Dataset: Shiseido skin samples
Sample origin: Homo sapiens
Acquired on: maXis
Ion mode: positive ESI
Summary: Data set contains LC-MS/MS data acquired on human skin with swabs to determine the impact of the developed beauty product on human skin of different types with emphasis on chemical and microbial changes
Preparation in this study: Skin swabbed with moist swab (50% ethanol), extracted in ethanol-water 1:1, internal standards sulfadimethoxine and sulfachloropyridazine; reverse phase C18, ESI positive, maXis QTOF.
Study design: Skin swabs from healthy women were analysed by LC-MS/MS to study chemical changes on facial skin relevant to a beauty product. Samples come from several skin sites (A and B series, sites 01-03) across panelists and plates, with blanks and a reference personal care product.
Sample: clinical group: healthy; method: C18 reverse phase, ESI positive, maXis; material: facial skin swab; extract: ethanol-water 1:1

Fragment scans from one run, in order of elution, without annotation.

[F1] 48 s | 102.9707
strong (>30%): 84.9600 88.0242
medium (5-30%): 102.9704 85.9638

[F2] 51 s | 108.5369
strong (>30%): 98.5118
medium (5-30%): 105.0126

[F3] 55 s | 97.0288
strong (>30%): 79.0015

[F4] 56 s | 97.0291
strong (>30%): 88.0226
medium (5-30%): 78.1844

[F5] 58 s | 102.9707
strong (>30%): 84.9616 88.0222 97.0283 102.9712
medium (5-30%): 90.0180 82.0185 79.0084 100.0316 79.0999

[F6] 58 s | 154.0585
strong (>30%): 154.0572 125.0024 106.9632 133.9766
medium (5-30%): 149.0108 142.9868 108.0325 124.9713 97.9922 144.0227 143.9499

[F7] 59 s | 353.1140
strong (>30%): 307.1067
medium (5-30%): 263.0796 308.1071 219.0580 237.0695 326.9232 290.8956 235.9505 293.8735 308.9213 325.3633 236.8516
weak (<5%): 323.9153 222.9446 300.8948 284.8719 248.9487 273.0591 255.0615 270.8859 207.0553 351.1253 289.1070 339.8799 336.0390 193.0747 281.0876 345.8741

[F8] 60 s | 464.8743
strong (>30%): 464.8738 428.8508 446.8694 368.8871 392.8351 332.8601 374.8107 314.8528 410.8489 386.8978 296.8417 369.8976 350.8763 376.8169 430.8532
medium (5-30%): 411.8364 420.8453 333.8641 315.8633 334.1069 436.9646 396.1836 390.3010 277.8560 448.8782 350.9330 325.7870 421.5045

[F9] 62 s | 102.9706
strong (>30%): 84.9599 97.0280 88.0265
medium (5-30%): 97.0148 79.0163 85.0207

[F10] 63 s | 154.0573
strong (>30%): 154.0562
medium (5-30%): 106.9946 132.0433 125.0078 141.0477 133.9779 124.9751 115.9680 98.9752 136.1138
weak (<5%): 110.0291 147.0292 122.1520

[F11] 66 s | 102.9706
strong (>30%): 84.9602 102.9694 79.0157
medium (5-30%): 88.0231 97.0320 98.0286 85.9614

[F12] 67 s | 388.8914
strong (>30%): 388.8932 370.8729 316.8543 310.9153 332.8550 368.8746 350.8730 318.8668 334.8637 372.8769 354.8850
medium (5-30%): 307.8950 329.8735 333.9486 275.8622 359.2525 361.8765 370.3877 323.8405 359.8707 308.9034 345.9057 304.8632 330.8494 376.0197 359.0203 371.8727 273.8823

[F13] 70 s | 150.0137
strong (>30%): 150.0141 127.0116
medium (5-30%): 95.0164 84.9681 102.9716 105.0042 106.8624

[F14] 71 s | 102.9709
strong (>30%): 84.9604 102.9695
medium (5-30%): 79.0139 85.9657 97.0282

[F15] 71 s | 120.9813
strong (>30%): 84.9600 120.9818 102.9704
medium (5-30%): 88.0217
weak (<5%): 85.9661

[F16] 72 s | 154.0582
strong (>30%): 154.0560
medium (5-30%): 106.9647 124.9984 132.0466 138.0353 126.0427 143.0084 133.9786 117.0389 113.9648 136.9594

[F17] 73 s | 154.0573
strong (>30%): 154.0573
medium (5-30%): 142.9862 132.0445 110.0351 115.0009 124.9726
weak (<5%): 145.0179 106.9931 134.9753 101.0602 124.9992 135.9461 100.9895 136.0730 133.9746

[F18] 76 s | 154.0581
strong (>30%): 154.0575
medium (5-30%): 106.9926 136.9510 124.9764 125.0031 97.0246 97.0086 101.0587 136.0698 119.0058 132.0431 134.9900 143.0097 118.9429 133.9775

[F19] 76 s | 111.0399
strong (>30%): 88.0268 100.0308 79.0154
medium (5-30%): 107.9483 87.0020

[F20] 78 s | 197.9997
strong (>30%): 198.0018 174.9801 180.9480 178.9514 185.9632 139.9902 188.9765 178.9741

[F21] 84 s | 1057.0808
strong (>30%): 943.9952
medium (5-30%): 136.0714 944.9822 136.1140 946.0082 885.6305 981.2661 828.5908 690.6875 633.6553 853.5714 943.6840 1020.6218 943.9149 882.6645
weak (<5%): 154.0822 898.8952 944.2367

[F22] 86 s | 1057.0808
strong (>30%): 943.9843
medium (5-30%): 136.0725 944.9931 991.1202 946.0046
weak (<5%): 819.1552 373.2951 928.5892 824.5363

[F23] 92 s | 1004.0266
strong (>30%): 943.9907
medium (5-30%): 944.9767 803.5786 808.7087 421.8416 945.9460 947.2684
weak (<5%): 353.9135 790.9370 944.0898 922.0167 946.6763 768.1212 830.6335 939.9284 944.2853

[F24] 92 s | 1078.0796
strong (>30%): 157.0837 157.0447
medium (5-30%): 921.9964 452.7824 158.1186 154.0579 773.6348 1029.6157
weak (<5%): 1013.6078 873.0942 259.8271 563.4589 900.6569

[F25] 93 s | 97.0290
strong (>30%): 79.0013 87.0041

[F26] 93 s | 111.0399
strong (>30%): 97.0296 88.0281 88.0140 79.0177
medium (5-30%): 91.8979
weak (<5%): 105.1067

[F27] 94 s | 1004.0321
strong (>30%): 943.9929
medium (5-30%): 944.9913 731.8477 707.2872 863.5988 890.0238 946.0118 944.1199 860.8889 921.9861 789.9944 328.9662 717.9277 361.9196 812.1805 845.9713 621.9229 844.6368
weak (<5%): 939.9483 974.6385 690.7015 929.3363 944.2946 217.0266 883.3729 892.9086

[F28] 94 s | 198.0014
strong (>30%): 174.9793 136.9401 156.9645 189.9678 170.9640 196.1300 178.9786 153.1473 188.0213
medium (5-30%): 180.9499 162.9365 94.9379

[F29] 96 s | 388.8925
strong (>30%): 314.8477 334.8561 370.8854 388.8947 316.8584 319.3792 212.9285 354.9011
medium (5-30%): 340.8781 372.8932 357.8658 292.3607 352.8875 368.8839 315.3522 336.8868 311.9150 293.9024 382.9191 308.2114 359.2323 296.8466 360.8783 364.2126 347.9925 333.8661 350.8654 299.9044

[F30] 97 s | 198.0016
strong (>30%): 198.0006 174.9816 178.9791
medium (5-30%): 106.9940 156.9581 179.9860 192.9868 107.0870 160.9679 194.9895 176.9610 163.0659 97.9847 170.9732 134.9390 158.9667 138.9606 188.9704 180.0322
weak (<5%): 181.1512 180.0839
